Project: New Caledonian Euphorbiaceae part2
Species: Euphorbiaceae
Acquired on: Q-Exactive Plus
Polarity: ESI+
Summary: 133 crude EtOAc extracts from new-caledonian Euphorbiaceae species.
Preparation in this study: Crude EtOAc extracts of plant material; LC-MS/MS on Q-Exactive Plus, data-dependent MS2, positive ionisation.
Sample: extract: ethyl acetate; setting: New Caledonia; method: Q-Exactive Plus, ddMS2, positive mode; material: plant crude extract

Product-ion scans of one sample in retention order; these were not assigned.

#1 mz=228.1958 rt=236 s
FAINT	57.0704	85.0652	97.0651	107.0859	110.1050	111.0806	123.1170	147.1169	187.1117	212.0653
MODERATE	55.0549	69.0705	93.0700	97.1015	119.0854	133.1012	142.9505	175.1480
INTENSE	67.0548	81.0703	83.0860	95.0859	109.1014

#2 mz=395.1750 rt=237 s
FAINT	312.1190
MODERATE	182.1537
INTENSE	98.0967	311.1165

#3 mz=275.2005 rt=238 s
MODERATE	55.0549	67.0548	69.0704	79.0547	83.0859	93.0702	95.0858	97.1015	106.0734	107.0857	109.1010	117.0697	120.0889	121.1013	131.0857	134.1044	135.1168	148.1202	159.1169	161.1322
INTENSE	81.0703	91.0546	105.0701	119.0856	133.1011	145.1010	147.1167	275.2001

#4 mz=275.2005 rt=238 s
FAINT	97.1013	135.1170	148.1194
MODERATE	55.0550	67.0546	69.0703	79.0547	81.0703	83.0859	93.0700	95.0856	109.1014	117.0698	121.1016	131.0854	134.1046	159.1163	161.1320	173.1323	257.1875
INTENSE	91.0546	105.0701	107.0857	119.0856	133.1011	145.1010	147.1167	275.1997

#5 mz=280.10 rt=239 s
FAINT	202.0494
MODERATE	149.0231	201.0462	220.0600
INTENSE	219.0566	280.0962

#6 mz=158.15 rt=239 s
FAINT	72.9376	76.9334	88.9688	90.9480	102.0916	107.9506	114.9717	146.9612	153.9557
MODERATE	55.9351	78.9975	97.0079	117.9596	135.9453	158.1537
INTENSE	106.9921	125.0025	128.9507

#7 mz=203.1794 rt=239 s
FAINT	65.0271	67.0548	69.0704	91.0544	96.0891	102.9705	135.1165	145.1007	148.1201	159.1168	162.9736	180.9841	185.1324
MODERATE	81.0703	93.0702	105.0700	107.0857	119.0855	121.1012	123.1167	133.1011	161.1322	175.1480
INTENSE	84.9601	95.0858	109.1013	147.1166	203.1792

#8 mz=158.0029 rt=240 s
FAINT	72.9376	74.9381	88.9689	90.9480	102.0916	107.9506	114.9718	146.9612	153.9557
MODERATE	55.9351	78.9975	97.0079	115.9642	117.9596	135.9453
INTENSE	106.9921	125.0025	128.9507

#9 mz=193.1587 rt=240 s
FAINT	58.0657	71.0496	79.0547	85.0651	91.0545	109.1012	123.0804	123.1168	133.0647	135.0805	136.1202	147.1167
MODERATE	69.0705	81.0703	95.0858	105.0700	107.9600	109.0650	119.0492	119.0855	135.0440	137.0961	175.1479	193.1585
INTENSE	93.0702	107.0857	133.1012	135.1167

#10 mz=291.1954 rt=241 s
MODERATE	55.0549	83.0860	91.0546	95.0859	97.1016	121.0649	121.1013	125.0963	143.0853	149.0962	157.1010	161.0961	291.1956
INTENSE	57.0342	67.0548	79.0547	81.0704	93.0703	105.0702	107.0858	109.0650	117.0701	119.0857	131.0856	135.0804	145.1011	147.0803	273.1843

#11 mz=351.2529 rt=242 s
MODERATE	69.0705	109.1012	143.0856	173.1320	185.1325	199.1482
INTENSE	67.0548	79.0547	81.0703	91.0546	93.0702	95.0859	105.0701	107.0857	119.0855	121.1013	131.0855	133.1011	135.1167	145.1008	147.1166	149.1323	159.1167	161.1322	171.1167	175.1480	241.1944	259.2055

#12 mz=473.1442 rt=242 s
FAINT	150.0264	194.0525	219.0652	342.0682	386.0942	430.1218	473.1444
MODERATE	175.0389	429.1176
INTENSE	149.0232	193.0493	341.0651	359.0757	385.0912

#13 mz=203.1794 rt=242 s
FAINT	67.0548	69.0704	93.0702	96.0892	135.1165	145.1010	148.1200	160.1247	162.9731	175.1479
MODERATE	81.0703	84.9601	105.0701	107.0858	119.0856	121.1013	123.1170	133.1011	161.1324
INTENSE	95.0859	109.1014	147.1167	203.1793

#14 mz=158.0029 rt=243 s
FAINT	74.9380	88.9688	90.9480	102.0916	107.9506	146.9612	153.9558
MODERATE	55.9351	78.9975	97.0079	115.9642	117.9596	128.9507	135.9453
INTENSE	106.9921	125.0025

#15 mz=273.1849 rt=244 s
MODERATE	55.0550	69.0705	79.0217	81.0703	93.0703	95.0858	119.0856	121.1011	131.0856	133.1012	135.0802	137.0598	143.0851	147.0804	161.1322	171.1168	173.1324	175.1116	215.1427	217.1229
INTENSE	109.0650	145.1011	157.1012	161.0960	203.1066	213.1636	231.1742	273.1849

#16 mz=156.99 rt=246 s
FAINT	92.9485
MODERATE	74.9381	78.9975	97.0080	133.9746
INTENSE	106.9922	115.9643	125.0026

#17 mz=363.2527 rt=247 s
MODERATE	81.0703	93.0701	95.0859	101.0601	107.0859	121.1010	123.1169	125.0961	133.1010	135.1167	145.1012	147.1164	149.0957	151.1115	159.1170	161.1319	173.1320	175.1117	185.1320	203.1427	207.1733	345.2412	363.2514
INTENSE	109.1013	111.0806	119.0856	139.0752	201.1635

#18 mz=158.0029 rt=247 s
FAINT	72.9377	74.9380	90.9480	102.0916	107.9506	146.9612	153.9559
MODERATE	55.9351	78.9975	97.0079	115.9642	117.9597	135.9453
INTENSE	106.9922	125.0026	128.9508

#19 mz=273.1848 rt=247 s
MODERATE	55.0549	67.0548	69.0704	81.0704	83.0860	91.0545	105.0700	107.0857	117.0702	143.0855	159.1166	161.1325	171.1166	173.1326	175.1116	217.1221
INTENSE	95.0859	109.0650	119.0857	131.0855	145.1011	147.0803	157.1011	161.0961	203.1065	213.1635	231.1740	273.1847

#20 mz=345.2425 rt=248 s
MODERATE	101.0601	123.1167	157.1009	161.1324	189.1271	267.2095	309.2208
INTENSE	81.0703	95.0859	107.0857	109.1014	111.0806	119.0856	121.1014	125.0962	133.1009	135.0806	139.0755	145.1006	147.1167	159.1169	175.1114	201.1639	203.1424	226.2163	241.2353	327.2323	345.2422

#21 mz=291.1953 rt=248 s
MODERATE	69.0704	105.0702	109.1013	121.0651	121.1013	133.1012	135.0802	143.0853	157.1011	159.1168	161.0958	273.1848
INTENSE	55.0549	67.0548	79.0547	81.0703	83.0860	91.0546	93.0703	95.0858	97.1015	107.0857	117.0700	119.0856	125.0961	131.0856	145.1011	147.0803

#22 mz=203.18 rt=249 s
FAINT	67.0548	83.0859	91.0546	96.0892	123.1170	134.1044	135.1168	145.1012	146.1044	148.1199	159.1166	160.1204	162.9738	175.1481
MODERATE	69.0704	81.0703	84.9601	93.0702	107.0857	119.0856	161.1325
INTENSE	95.0858	105.0701	109.1014	121.1013	133.1011	147.1167	203.1794

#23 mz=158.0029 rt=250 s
FAINT	74.9380	90.9480	102.0916	107.9507	146.9613
MODERATE	55.9351	78.9975	97.0079	115.9642	117.9596	128.9508	135.9453
INTENSE	106.9922	125.0025

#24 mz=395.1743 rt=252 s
FAINT	312.1194
MODERATE	182.1539
INTENSE	98.0967	311.1169

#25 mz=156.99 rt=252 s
FAINT	92.9484	126.9554
MODERATE	74.9380	78.9975	97.0079	133.9745
INTENSE	106.9922	115.9642	125.0025

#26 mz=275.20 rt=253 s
FAINT	117.0699
MODERATE	55.0548	67.0547	69.0703	79.0546	93.0702	109.1014	121.1013	131.0856	135.0804	135.1166	149.0958	161.1324	173.1322	185.1321	257.1900
INTENSE	81.0704	83.0859	91.0546	95.0859	105.0702	107.0857	119.0856	133.1011	145.1011	147.1167	159.1166	275.2002

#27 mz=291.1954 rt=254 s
MODERATE	55.0548	57.0341	67.0547	79.0546	91.0545	95.0858	105.0701	107.0493	109.1012	117.0696	119.0855	121.0651	121.1012	145.1008	147.0800	149.0962	161.0961	217.1586	235.0082	253.0190	273.1852
INTENSE	81.0703	93.0703	107.0856	109.0650	131.0856	135.0804	291.1948

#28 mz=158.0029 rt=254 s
FAINT	74.9380	76.9335	90.9480	102.0916	107.9507	146.9612	153.9556
MODERATE	55.9351	78.9975	97.0079	115.9642	117.9596	128.9508	135.9453
INTENSE	106.9922	125.0026

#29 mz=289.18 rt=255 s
FAINT	81.0703	83.0495	93.0702	95.0493	109.0647	133.1009	135.0802	135.1169	145.1014	147.1164	149.0960	151.0752	159.1169	161.0958	161.1326	163.0749	173.1327	191.1068	243.2103
MODERATE	95.0858	107.0857	119.0856	121.1014	159.0803	165.1268	271.1688
INTENSE	149.0596	289.1794

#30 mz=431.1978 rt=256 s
FAINT	314.1463
MODERATE	195.0916	221.0907	237.1132
INTENSE	220.0867	313.1443	431.1975

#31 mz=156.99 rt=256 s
FAINT	92.9484
MODERATE	74.9380	78.9975	97.0079	133.9745
INTENSE	106.9921	115.9642	125.0025

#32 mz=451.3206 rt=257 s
INTENSE	81.0703	93.0702	95.0859	105.0702	107.0858	109.1014	119.0856	121.1014	123.1169	131.0857	133.1011	135.1172	145.1011	147.1168	157.1008	159.1167	161.1325	171.1164	173.1323	175.1481	185.1324	187.1480	189.1632	197.1324	199.1480	201.1635	213.1636	405.3160

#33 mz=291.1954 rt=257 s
MODERATE	55.0185	55.0549	57.0342	67.0548	79.0547	83.0860	91.0547	93.0702	95.0495	95.0860	97.1016	105.0702	107.0495	117.0700	119.0856	121.0649	121.1011	131.0854	133.1008	145.1011	147.0806	149.0959	161.0962	291.1942
INTENSE	81.0704	107.0857	109.0651	135.0804

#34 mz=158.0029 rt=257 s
FAINT	74.9380	90.9480	102.0917	146.9612
MODERATE	55.9351	78.9975	97.0079	115.9642	117.9596	128.9508	135.9453
INTENSE	106.9922	125.0026

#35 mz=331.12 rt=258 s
FAINT	163.0746	196.0686	209.0806	253.0856	254.0935	285.8525
MODERATE	258.1209	270.0891	285.1107
INTENSE	107.0494	191.0701	195.0650	257.1170

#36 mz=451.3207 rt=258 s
MODERATE	125.0962	131.0856	157.1013
INTENSE	81.0703	93.0704	95.0859	105.0701	107.0859	109.1014	119.0857	121.1014	123.1172	133.1011	135.1172	145.1010	147.1165	159.1168	161.1320	171.1169	173.1326	175.1484	185.1322	187.1481	189.1634	199.1476	201.1640	213.1640	219.1740

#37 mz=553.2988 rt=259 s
FAINT	87.0888	135.9691	185.0422	201.0375	234.7981	258.9226	259.0806	269.2925	275.0734	301.0894	345.1164	387.1642	391.2471
MODERATE	331.0989	443.2235
INTENSE	553.2983

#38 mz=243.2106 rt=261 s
FAINT	69.0704	83.0858	84.9601	93.0701	116.9719	123.1170	131.0854	210.8838	238.8783
MODERATE	81.0703	105.0701	107.0858	109.1014	121.1013	133.1012	135.1167	145.1013	147.1167	149.1323	159.1169	161.1323	173.1324	201.1639	226.0807
INTENSE	95.0859	119.0857	187.1480	243.2106

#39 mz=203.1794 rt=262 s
FAINT	67.0548	69.0704	91.0548	93.0704	96.0894	135.1167	145.1011	148.1200	159.1171	160.1212	162.9731	175.1482	180.9841	185.0960
MODERATE	81.0703	84.9601	105.0701	107.0858	119.0856	121.1013	123.1170	161.0959	161.1324
INTENSE	95.0859	109.1013	133.1012	147.1167	203.1793

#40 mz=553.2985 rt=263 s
FAINT	157.0476	185.0425	201.0372	275.0741	317.1945	331.1007	391.2439	415.1947	446.6798	455.2177	466.8751	535.2898
MODERATE	65.0455	483.2206
INTENSE	553.2980

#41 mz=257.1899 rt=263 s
FAINT	93.0702	95.0858	105.0702	122.1045	131.0858	133.1010	169.1010	183.1165	187.1115	197.1325	200.1515	201.1272
MODERATE	107.0858	109.1014	119.0857	135.0804	143.0853	145.1012	157.1011	159.1166	171.1166	173.1323	213.1636	215.1790	239.1792
INTENSE	121.1013	199.1479	257.1897

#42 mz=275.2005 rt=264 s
MODERATE	81.0704	109.0649	109.1014	111.0807	147.1166	171.1170	175.1118	183.1167	191.1429	201.1274	217.1580	257.1896
INTENSE	93.0703	95.0859	105.0701	107.0857	119.0857	121.1014	131.0855	133.1011	135.0805	137.0961	145.1011	157.1010	159.1168	173.1324	199.1478	275.2001

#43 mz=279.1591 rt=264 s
FAINT	67.0549	69.0705	93.0702	107.0858	109.1015	121.1013	123.0806	134.1043	145.1010	176.1517	236.1724
MODERATE	81.0703	95.0858	105.0702	119.0856	131.0855	147.1167	149.0232	174.1357	191.1429	201.1273	219.1376	233.1533
INTENSE	133.1011	173.1324	175.1480

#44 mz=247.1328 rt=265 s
FAINT	91.0547	95.0859	107.0858	117.0702	132.0891	147.1168	163.0752	201.1272	224.9266
MODERATE	81.0703	93.0702	105.0701	119.0857	121.1013	145.1011	174.1358	175.1481	191.1429
INTENSE	131.0856	133.1012	173.1324

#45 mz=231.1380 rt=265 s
FAINT	143.0854	173.1324
MODERATE	145.1011	172.1200	189.0909	231.1377
INTENSE	129.0699	171.1167	199.1116

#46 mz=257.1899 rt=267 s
MODERATE	93.0701	95.0858	101.9501	105.0699	107.0856	109.1014	119.0857	131.0854	133.1011	135.0806	143.0855	145.1010	157.1014	159.1166	169.1007	171.1169	183.1167	197.1328	197.9743	206.9164	213.1635	215.1782	234.9510	239.1795
INTENSE	121.1012	173.1323	199.1481	257.1898

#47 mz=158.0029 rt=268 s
FAINT	74.9381	76.9335	90.9480	146.9612
MODERATE	55.9351	78.9975	97.0079	115.9642	117.9597	128.9508	135.9453
INTENSE	106.9922	125.0026

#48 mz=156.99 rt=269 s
FAINT	92.9484
MODERATE	74.9380	78.9975	133.9745
INTENSE	97.0079	106.9921	115.9642	125.0025

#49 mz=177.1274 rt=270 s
FAINT	67.0548	69.0705	79.0546	83.0496	83.0859	91.0545	105.0702	117.0700	120.0888	131.0855	134.1045	135.0805	149.0233	149.1322	150.0994
MODERATE	81.0703	93.0702	95.0859	107.0493	107.0857	119.0857	121.1012	133.1012	135.1167	159.1166
INTENSE	121.0649	149.0960	177.1273

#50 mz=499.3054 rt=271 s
MODERATE	105.0702	131.0856	135.1169	161.1327	187.1116	233.1168	235.1323	245.1171	249.1477	435.2890
INTENSE	63.9343	81.0704	93.0703	95.0859	107.0859	109.1015	111.0807	119.0858	121.1014	133.1012	145.1013	147.1168	159.1168	173.0961	187.1482	247.1326	453.2999	499.3050

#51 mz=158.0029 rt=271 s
FAINT	74.9381	76.9335	90.9481	102.0917	146.9614
MODERATE	55.9351	78.9975	97.0080	115.9643	117.9597	128.9508	135.9453
INTENSE	106.9922	125.0026
